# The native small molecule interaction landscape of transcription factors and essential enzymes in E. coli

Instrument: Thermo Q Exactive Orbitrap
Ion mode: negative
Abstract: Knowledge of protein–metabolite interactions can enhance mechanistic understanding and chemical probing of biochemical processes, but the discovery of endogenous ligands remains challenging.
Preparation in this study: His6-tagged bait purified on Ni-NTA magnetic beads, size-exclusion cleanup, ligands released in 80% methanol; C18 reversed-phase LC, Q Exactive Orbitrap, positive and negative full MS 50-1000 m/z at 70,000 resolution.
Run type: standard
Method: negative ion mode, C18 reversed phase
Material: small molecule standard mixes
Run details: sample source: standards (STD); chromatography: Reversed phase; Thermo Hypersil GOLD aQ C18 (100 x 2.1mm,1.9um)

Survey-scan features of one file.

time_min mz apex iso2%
6.97 375.293 9.5e5 -
6.97 330.291 2.4e5 -
6.97 399.329 1.4e5 -
6.99 369.300 2.2e5 -
6.99 417.321 1.6e5 -
7.00 465.430 1.2e6 -
7.00 465.232 2.8e5 39
7.00 451.266 1.8e5 -
7.00 385.226 1.7e5 -
7.00 611.166 1.7e5 -
7.00 539.467 1.6e5 -
7.00 417.214 1.3e5 -
7.02 283.264 1.1e8 2
7.02 413.221 3.9e6 -
7.02 397.244 2.4e6 38
7.02 543.179 1.2e6 -
7.02 527.201 1.2e6 23
7.02 329.288 1.1e6 -
7.02 351.251 6.9e5 -
7.02 511.224 5.9e5 69
7.02 201.889 5.0e5 -
7.02 497.245 3.8e5 36
7.02 481.209 3.6e5 -
7.02 515.184 3.1e5 -
7.02 657.159 2.8e5 -
7.02 703.573 2.7e5 -
7.02 689.557 2.1e5 -
7.02 673.137 1.9e5 -
7.02 651.488 1.8e5 -
7.02 383.265 1.8e5 -
7.02 435.296 1.6e5 -
7.02 369.249 1.6e5 -
7.02 613.559 1.3e5 -
7.02 591.199 1.3e5 -
7.04 641.182 2.2e5 78
7.04 595.189 1.4e5 -
7.04 487.216 1.2e5 -
7.05 336.327 1.2e5 -
7.07 339.326 5.0e5 -
7.07 481.301 2.2e5 -
7.07 535.472 1.8e5 -
7.10 309.279 1.6e5 -
7.11 405.285 1.9e5 -
7.11 383.316 1.5e5 -
7.11 505.332 1.3e5 -
7.13 451.291 1.3e6 -
7.15 326.936 1.5e5 -
7.16 479.446 2.5e5 -
7.19 441.262 1.3e5 -
7.21 593.514 1.7e5 -
7.24 419.301 7.4e5 -
7.26 297.279 5.8e5 -
7.30 343.303 1.1e6 -
7.32 455.278 2.6e5 -
7.32 325.940 1.5e5 -
7.34 465.306 2.4e6 6
7.35 581.514 1.3e5 -
7.42 367.358 5.2e5 -
7.43 507.477 9.4e5 -
7.43 397.332 2.4e5 -
7.45 577.519 1.5e5 -
7.50 311.295 1.8e6 -
7.50 329.305 1.8e5 -
7.55 381.373 4.5e5 -
7.55 337.311 1.8e5 -
7.59 521.493 2.2e5 -
7.59 290.940 1.4e5 -
7.66 637.589 2.8e5 -
7.67 627.559 1.3e5 -
7.74 329.314 1.4e5 -
7.77 194.981 1.3e5 -
7.80 327.308 5.9e6 -
7.80 395.389 1.2e5 -
7.86 549.524 5.7e5 -
7.90 312.290 2.5e5 -
7.90 704.299 1.6e5 -
7.91 763.572 1.8e5 -
7.93 409.404 3.6e5 -
7.93 829.541 1.3e5 -
7.94 425.363 1.7e5 -
8.02 339.326 5.3e5 -
8.06 563.540 1.2e5 -
8.07 365.342 1.7e5 -
8.12 423.420 3.0e5 -
8.22 764.575 1.3e5 -
8.38 353.342 2.5e5 -
8.39 591.571 3.7e5 -
8.52 843.558 2.7e5 -
8.53 687.577 1.3e5 -
8.53 248.960 1.2e5 -
8.60 451.451 2.3e5 -
8.68 367.357 6.5e5 -
8.76 581.526 4.7e5 -
8.76 827.588 2.2e5 -
8.76 817.559 1.3e5 -
8.84 794.568 1.3e5 -
8.85 465.467 2.0e5 -
8.96 841.607 4.5e5 -
8.96 831.576 2.4e5 48
9.06 633.618 2.1e5 -
9.09 381.373 2.8e5 -
9.36 493.498 1.3e5 -
9.56 609.557 7.6e5 11
9.58 599.528 1.7e5 -
